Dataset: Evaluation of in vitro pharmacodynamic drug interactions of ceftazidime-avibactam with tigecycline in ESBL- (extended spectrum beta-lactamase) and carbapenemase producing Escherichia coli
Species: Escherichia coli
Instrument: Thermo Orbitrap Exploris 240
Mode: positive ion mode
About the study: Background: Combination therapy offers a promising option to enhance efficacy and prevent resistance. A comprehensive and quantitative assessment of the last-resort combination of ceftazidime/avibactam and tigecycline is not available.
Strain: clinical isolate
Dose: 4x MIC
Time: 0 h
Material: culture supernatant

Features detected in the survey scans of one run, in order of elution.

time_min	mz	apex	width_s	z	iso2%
8.86	423.271	7.9e5	8	1	-
8.86	245.137	6.4e5	7	-	-
8.86	192.086	5.4e5	8	-	-
8.88	370.208	1.7e6	7	1	-
8.88	281.113	7.8e5	12	-	-
8.88	410.192	7.4e5	7	-	-
8.90	253.118	5.2e6	6	1	-
8.90	227.100	3.6e6	7	1	-
8.90	159.113	1.7e6	8	1	-
8.90	339.166	1.3e6	16	1	-
8.90	182.081	1.2e6	10	1	-
8.90	317.181	8.2e5	7	-	-
8.90	291.097	6.3e5	19	-	-
8.91	511.237	1.4e6	5	1	-
8.91	490.259	6.0e5	5	-	-
8.91	541.345	6.0e5	8	1	-
8.93	122.061	7.1e5	15	-	-
8.94	354.163	8.7e5	6	-	-
8.94	299.100	6.9e5	11	-	-
8.94	592.317	6.7e5	4	-	-
8.94	261.134	5.9e5	5	-	-
8.94	426.245	5.9e5	12	-	-
8.96	251.141	3.3e6	13	1	-
8.96	332.181	2.4e6	5	-	-
8.96	488.286	2.4e6	17	1	-
8.96	176.092	1.2e6	4	-	-
8.96	250.144	7.3e5	14	-	-
8.97	122.099	2.5e6	5	-	-
8.97	559.380	2.4e6	9	1	-
8.97	104.067	6.6e5	7	-	-
8.99	381.247	6.1e6	8	1	-
8.99	424.207	1.8e6	6	1	-
8.99	361.271	1.6e6	12	-	-
8.99	393.249	1.1e6	11	-	-
8.99	263.148	8.7e5	10	-	-
8.99	359.279	7.5e5	12	-	-
8.99	370.158	7.2e5	11	-	-
8.99	261.153	6.7e5	8	-	-
8.99	305.108	6.4e5	15	-	-
8.99	144.063	5.4e5	14	-	-
9.00	123.078	5.0e6	12	-	-
9.00	348.176	1.3e6	14	-	-
9.00	228.416	1.2e6	12	-	-
9.00	284.129	1.1e6	11	-	-
9.00	519.229	1.0e6	5	-	-
9.00	104.068	1.0e6	6	-	-
9.00	105.067	5.8e5	12	-	-
9.00	69.033	5.3e5	11	-	-
9.02	87.044	1.3e6	10	-	-
9.02	543.263	1.2e6	9	1	-
9.02	148.060	9.0e5	10	-	-
9.02	622.328	7.9e5	6	-	-
9.03	122.100	4.0e6	7	-	-
9.03	521.281	3.0e6	5	1	-
9.03	443.224	1.9e6	8	1	-
9.03	86.060	1.0e6	14	-	-
9.03	465.207	7.4e5	11	-	-
9.03	262.141	6.9e5	6	-	-
9.05	489.255	3.6e6	6	1	-
9.05	334.139	1.6e6	8	-	-
9.05	336.191	1.4e6	8	-	-
9.05	575.302	1.1e6	8	-	-
9.05	342.202	8.6e5	7	-	-
9.07	362.192	6.1e6	19	-	-
9.07	386.192	2.3e6	6	-	-
9.07	337.148	2.2e6	16	-	-
9.07	384.174	1.8e6	13	-	-
9.07	373.280	1.7e6	15	-	-
9.07	442.229	1.0e6	8	-	-
9.07	304.299	7.9e5	106	-	-
9.07	539.281	7.4e5	11	-	-
9.07	249.125	5.7e5	6	-	-
9.08	228.419	9.1e5	12	-	-
9.08	240.123	5.8e5	7	-	-
9.08	386.203	5.8e5	11	-	-
9.10	244.129	1.7e6	7	-	-
9.10	308.124	1.6e6	9	1	-
9.10	84.044	1.2e6	7	-	-
9.10	531.276	7.7e5	6	-	-
9.10	184.071	6.5e5	8	-	-
9.11	414.198	2.5e6	8	-	-
9.11	345.176	2.0e6	15	1	-
9.11	301.150	2.0e6	10	1	-
9.11	473.235	1.5e6	6	-	-
9.11	421.255	1.3e6	9	1	-
9.11	287.103	1.1e6	16	-	-
9.11	124.079	1.1e6	9	-	-
9.11	460.312	7.9e5	26	-	-
9.11	218.115	7.7e5	6	-	-
9.11	556.272	7.6e5	7	-	-
9.11	176.103	7.6e5	11	-	-
9.11	596.303	7.5e5	13	1	-
9.11	712.361	7.0e5	7	-	-
9.11	70.064	6.5e5	6	-	-
9.11	367.158	6.1e5	17	-	-
9.11	199.108	5.9e5	14	-	-
9.13	86.096	5.4e6	12	-	-
9.13	122.100	1.6e6	6	-	-
9.13	283.140	1.2e6	10	1	-
9.13	505.232	1.1e6	14	-	-
9.13	363.195	8.9e5	19	-	-
9.13	738.376	5.5e5	12	1	-
9.14	70.065	5.7e6	6	-	-
9.14	104.073	5.5e5	6	-	-
9.16	409.171	6.8e5	8	-	-
9.16	364.153	5.4e5	4	-	-
9.17	118.086	4.3e6	8	-	-
9.17	424.207	1.8e6	5	1	-
9.17	217.129	1.4e6	12	-	-
9.17	332.331	1.1e6	68	-	-
9.17	148.077	5.7e5	26	-	-
9.19	368.229	1.9e6	14	1	-
9.19	332.181	1.8e6	5	1	-
9.19	359.192	1.1e6	15	-	-
9.19	306.165	7.1e5	8	-	-
9.19	98.060	5.4e5	18	-	-
9.20	283.127	3.5e6	10	-	-
9.20	521.281	2.4e6	5	1	-
9.20	134.081	1.5e6	7	-	-
9.20	237.090	1.3e6	11	-	-
9.20	86.060	1.2e6	6	-	-
9.20	148.060	9.1e5	5	-	-
9.20	543.263	7.8e5	4	-	-
9.20	262.141	6.0e5	5	-	-
9.23	90.055	5.6e6	9	-	-
9.23	166.086	5.3e6	9	-	-
9.23	201.123	5.8e5	15	-	-
9.25	357.176	3.3e6	14	1	-
9.25	475.239	2.3e6	13	1	5
9.25	271.151	6.6e5	6	-	-
9.27	322.143	2.5e6	14	1	4
9.27	589.366	2.5e6	9	1	6
9.27	349.150	1.9e6	6	1	-
9.27	318.166	1.6e6	8	1	-
9.27	334.139	1.5e6	6	1	-
9.27	487.250	9.4e5	12	1	-
9.28	118.086	4.8e6	6	-	-
9.28	502.334	4.4e6	9	1	-
9.28	239.102	1.6e6	8	1	-
9.28	345.188	9.4e5	7	-	-
9.28	455.224	6.5e5	8	-	-
9.28	104.053	5.7e5	34	-	-
9.28	287.117	5.3e5	9	-	-
9.30	166.053	2.4e6	5	-	-
9.30	403.175	2.1e6	8	1	-
9.30	398.239	7.5e5	16	-	-
9.30	263.139	7.4e5	110	-	-
9.30	146.081	6.6e5	22	-	-
9.31	166.086	5.6e6	8	-	-
9.31	72.081	4.3e6	27	-	-
9.33	386.192	2.0e6	10	1	18
9.33	463.185	5.3e5	10	-	-
9.34	332.181	1.2e6	6	-	-
9.34	383.203	7.9e5	12	1	-
9.36	247.129	4.9e6	6	1	-
9.36	388.151	2.5e6	14	1	6
9.36	444.318	1.2e6	11	1	-
9.36	269.110	6.6e5	6	-	-
9.37	102.055	3.1e6	28	-	-
9.37	183.113	1.1e6	7	-	-
9.37	724.372	7.0e5	9	1	-
9.37	581.295	5.8e5	8	1	-
9.39	182.092	3.6e6	14	1	-
9.40	90.055	4.2e6	8	-	-
9.40	199.107	1.8e6	10	-	-
9.40	289.090	8.1e5	9	-	-
9.40	482.235	6.2e5	7	1	-
9.42	249.098	1.7e6	7	1	-
9.42	74.023	9.1e5	6	-	-
9.42	303.145	7.6e5	11	-	-
9.44	386.203	1.2e6	11	1	-
9.44	287.148	8.6e5	7	-	-
9.44	188.035	8.6e5	7	-	-
9.44	75.026	8.3e5	13	-	-
9.45	265.129	2.1e6	9	1	-
9.45	149.026	1.1e6	14	1	-
9.45	487.203	7.3e5	6	1	-
9.47	74.060	3.2e6	14	-	-
9.47	393.249	2.7e6	9	1	-
9.47	467.261	1.2e6	8	1	-
9.47	538.214	7.5e5	8	1	-
9.47	456.318	7.0e5	19	1	-
9.47	811.392	5.7e5	10	1	-
9.48	70.065	6.8e6	24	1	-
9.48	325.150	6.4e5	18	-	-
9.50	279.145	3.8e6	10	1	-
9.50	304.150	1.1e6	13	1	-
9.50	476.282	6.2e5	8	1	-
9.50	487.239	6.2e5	13	-	-
9.51	345.177	2.6e6	8	1	-
9.53	247.129	5.7e6	6	1	-
9.53	183.113	1.4e6	6	-	-
9.53	440.225	1.3e6	8	1	25
9.53	431.213	1.3e6	18	1	-
9.53	269.111	6.7e5	5	-	-
9.53	232.173	5.6e5	232	-	-
9.54	261.090	4.5e6	6	1	6
9.54	368.192	1.5e6	9	1	-
9.54	228.156	1.1e6	6	-	-
9.56	90.055	3.8e6	5	-	-
9.56	301.082	1.1e6	12	-	-
9.57	449.214	2.5e6	7	1	-
9.57	373.255	2.2e6	9	1	-
9.57	642.308	9.4e5	9	1	-
9.57	487.203	7.2e5	10	-	-
9.57	315.177	7.1e5	6	-	-
9.59	244.129	3.4e6	7	1	-
9.59	465.201	2.9e6	9	1	7
9.59	558.287	2.4e6	8	1	4
9.59	189.123	1.7e6	62	1	-
9.59	553.801	1.4e6	23	2	-
9.60	180.086	1.6e6	6	-	-
9.60	302.182	1.4e6	9	1	-
9.60	362.192	1.0e6	9	1	-
9.60	495.256	7.0e5	13	1	-
9.60	459.244	6.3e5	10	1	-
9.60	303.130	5.8e5	10	-	-
9.62	86.096	6.7e6	5	-	-
9.62	72.081	5.4e6	8	1	-
9.62	150.058	3.3e6	5	-	-
9.62	736.361	2.3e6	15	1	9
9.62	506.297	9.8e5	17	1	-
9.62	652.293	7.6e5	7	1	-
9.62	390.187	7.4e5	11	1	-
9.62	543.276	7.2e5	9	-	-
9.64	90.055	3.6e6	16	-	-
9.64	488.234	8.4e5	7	1	-
9.64	721.314	6.0e5	10	1	-
9.65	265.085	1.1e6	7	-	-
9.65	104.053	6.1e5	46	-	-
9.68	355.197	1.9e6	11	1	-
9.68	450.187	5.6e5	7	-	-
9.68	529.250	5.4e5	19	1	-
9.70	228.156	3.1e6	12	-	-
9.70	193.131	2.9e6	6	-	-
9.70	239.102	1.6e6	8	1	-
9.70	416.214	8.7e5	10	-	-
9.70	289.150	6.9e5	12	-	-
9.71	72.081	6.1e6	7	-	-
9.71	120.065	5.5e6	5	-	-
9.71	244.165	1.5e6	13	1	-
9.71	656.324	7.2e5	11	-	-
9.71	342.166	5.3e5	22	-	-
9.73	318.166	2.5e6	13	1	-
9.73	501.314	7.8e5	8	1	-
9.74	166.086	6.0e6	26	-	-
9.74	104.070	5.9e6	7	-	-
9.74	120.065	5.9e6	20	-	-
9.74	150.058	3.7e6	19	-	-
9.74	340.187	3.1e6	8	1	-
9.74	575.303	7.3e5	6	-	-
9.76	74.060	2.4e6	9	-	-
9.76	203.114	1.2e6	7	-	-
9.76	267.109	1.0e6	7	-	-
9.76	241.118	8.1e5	7	-	-
9.76	259.142	7.8e5	6	-	-
9.76	384.176	5.7e5	11	-	-
9.77	70.065	4.6e6	4	-	-
9.77	287.171	3.0e6	12	-	-
9.77	328.198	1.4e6	7	1	-
9.77	331.172	1.4e6	6	-	-
9.77	206.102	1.0e6	8	-	-
9.79	76.039	5.8e6	6	1	-
9.79	427.182	9.2e5	13	1	-
9.79	311.135	7.1e5	5	-	-
9.79	387.286	5.9e5	10	-	-
9.80	357.188	2.0e6	7	1	-
9.80	512.254	7.8e5	31	-	-
9.80	115.086	6.9e5	147	-	-
9.80	217.154	6.7e5	65	-	-
9.82	398.203	6.3e6	10	1	2
9.82	76.039	5.4e6	6	1	-
9.82	288.203	3.3e6	9	1	-
9.82	74.060	2.1e6	7	-	-
9.82	246.145	1.8e6	11	1	-
9.82	203.102	1.5e6	9	1	-
9.82	536.318	9.6e5	10	1	-
9.82	186.123	8.9e5	6	-	-
9.82	274.139	7.9e5	11	-	-
9.82	243.145	7.0e5	17	-	-
9.82	269.150	5.9e5	7	-	-
9.82	287.135	5.8e5	11	-	-
9.84	303.166	1.2e6	9	-	-
9.84	626.313	1.1e6	15	-	-
9.84	304.150	8.8e5	9	1	-
9.84	598.318	8.3e5	12	1	-
9.84	617.360	6.2e5	10	1	-
9.85	90.055	3.5e6	6	-	-
9.85	465.201	2.0e6	9	-	-
9.85	120.081	1.9e6	71	-	-
9.87	459.244	5.2e5	8	-	-
9.88	70.065	5.2e6	5	-	-
9.88	334.160	3.2e6	9	1	-
9.88	265.085	2.9e6	8	1	-
9.88	616.292	1.5e6	9	1	-
9.90	166.086	5.8e6	9	-	-
9.90	298.187	1.5e6	13	-	-
9.90	274.176	9.3e5	18	-	-
9.90	201.123	7.7e5	12	-	-
9.90	473.187	6.1e5	14	-	-
9.90	478.193	5.6e5	6	1	-
9.91	370.158	1.2e6	10	1	-
9.91	287.148	1.0e6	8	-	-
9.93	376.171	2.8e6	8	1	-
9.93	468.208	1.6e6	8	1	-
9.93	437.250	8.4e5	9	1	-
9.93	274.187	5.3e5	10	-	-
9.94	118.086	5.2e6	55	-	-
9.94	390.187	2.5e6	10	1	-
9.94	483.255	1.5e6	10	1	-
9.94	133.032	1.2e6	111	-	-
9.94	488.307	6.5e5	8	-	-
9.96	408.176	1.6e6	8	1	-
9.97	161.092	2.8e6	13	1	-
9.97	186.123	2.3e6	11	-	-
9.97	269.110	1.8e6	9	1	-
9.99	166.086	5.5e6	9	-	-
9.99	423.260	4.7e6	14	1	-
9.99	291.142	1.5e6	10	1	-
9.99	269.150	9.8e5	11	-	-
10.00	170.092	1.4e6	17	-	-
10.04	284.171	1.4e6	8	1	12
10.05	493.250	2.9e6	5	1	8
10.05	148.060	2.7e6	10	1	-
10.05	511.250	2.7e6	40	-	-
10.05	72.079	9.0e5	9	-	-
10.05	450.186	6.4e5	7	1	-
10.07	72.081	5.4e6	34	-	-
10.07	104.070	4.7e6	9	-	-
10.07	120.065	4.5e6	5	-	-
10.07	446.297	2.1e6	10	1	-
10.07	248.126	1.0e6	7	-	-
10.07	580.281	9.2e5	6	1	77
10.07	229.118	7.5e5	10	-	-
10.07	258.156	6.6e5	8	-	-
10.08	334.160	3.2e6	7	1	-
10.08	475.239	1.8e6	17	1	-
10.08	537.218	1.0e6	7	1	-
10.08	473.224	7.2e5	9	-	-
10.08	478.193	6.2e5	7	-	-
10.08	356.142	5.5e5	6	-	-
10.10	269.113	4.0e6	6	1	-
10.11	291.097	4.0e6	9	1	-
10.11	190.118	2.5e6	7	1	-
10.11	60.044	2.1e6	3	-	-
10.11	87.055	8.5e5	4	-	-
10.11	313.079	6.7e5	8	-	-
10.11	110.071	5.2e5	15	-	-
10.13	244.165	6.1e5	9	-	-
10.14	133.061	6.5e6	6	1	-
10.14	414.209	1.8e6	6	1	-
10.14	751.372	1.8e6	7	1	10
10.14	269.150	1.3e6	11	-	-
10.14	87.055	1.1e6	4	-	-
10.14	398.168	7.9e5	6	-	-
10.14	256.142	7.6e5	7	-	-
10.14	458.297	6.6e5	7	1	-
10.14	237.134	6.5e5	8	-	-
10.16	175.107	1.2e6	8	1	-
10.16	358.246	7.3e5	9	-	-
10.16	260.124	7.3e5	7	-	-
10.16	515.256	7.1e5	6	-	-
10.16	329.182	6.6e5	15	-	-
10.16	388.135	6.5e5	5	-	-
10.17	104.070	4.2e6	19	-	-
10.17	587.260	3.5e6	7	1	4
10.17	179.128	1.2e6	9	2	-
10.17	410.155	7.1e5	5	-	-
10.17	437.250	6.9e5	8	-	-
10.19	88.039	4.6e6	9	-	-
10.19	191.102	3.1e6	6	1	-
10.19	357.235	6.3e5	6	-	-
10.21	251.150	3.7e6	38	1	-
10.21	270.158	3.2e6	15	1	-
10.21	270.181	2.5e6	14	1	-
10.21	345.249	2.2e6	8	-	-
10.21	457.240	1.8e6	9	1	-
10.21	83.060	1.2e6	8	-	-
10.21	561.798	1.2e6	9	2	-
10.21	110.071	8.7e5	6	-	-
10.21	67.291	6.0e5	16	-	-
10.22	384.187	4.6e6	11	1	-
10.22	156.077	3.6e6	15	1	-
10.22	568.272	3.5e6	15	1	-
10.22	450.186	8.8e5	6	1	-
10.24	525.339	2.4e6	27	1	-
10.24	269.168	2.4e6	15	-	-
10.24	346.054	7.3e5	6	-	-
10.24	354.213	7.2e5	9	1	-
10.24	513.314	6.6e5	9	1	-
10.24	359.240	5.2e5	7	-	-
10.25	166.086	5.3e6	4	-	-
10.27	150.058	3.3e6	15	-	-
10.27	390.187	1.7e6	8	1	-
10.27	484.203	6.5e5	8	-	-
10.28	272.135	3.4e6	8	-	-
10.28	555.229	9.3e5	7	1	-
10.30	271.167	1.6e6	15	1	-
10.30	537.266	1.1e6	8	1	-
10.30	412.184	1.1e6	10	1	-
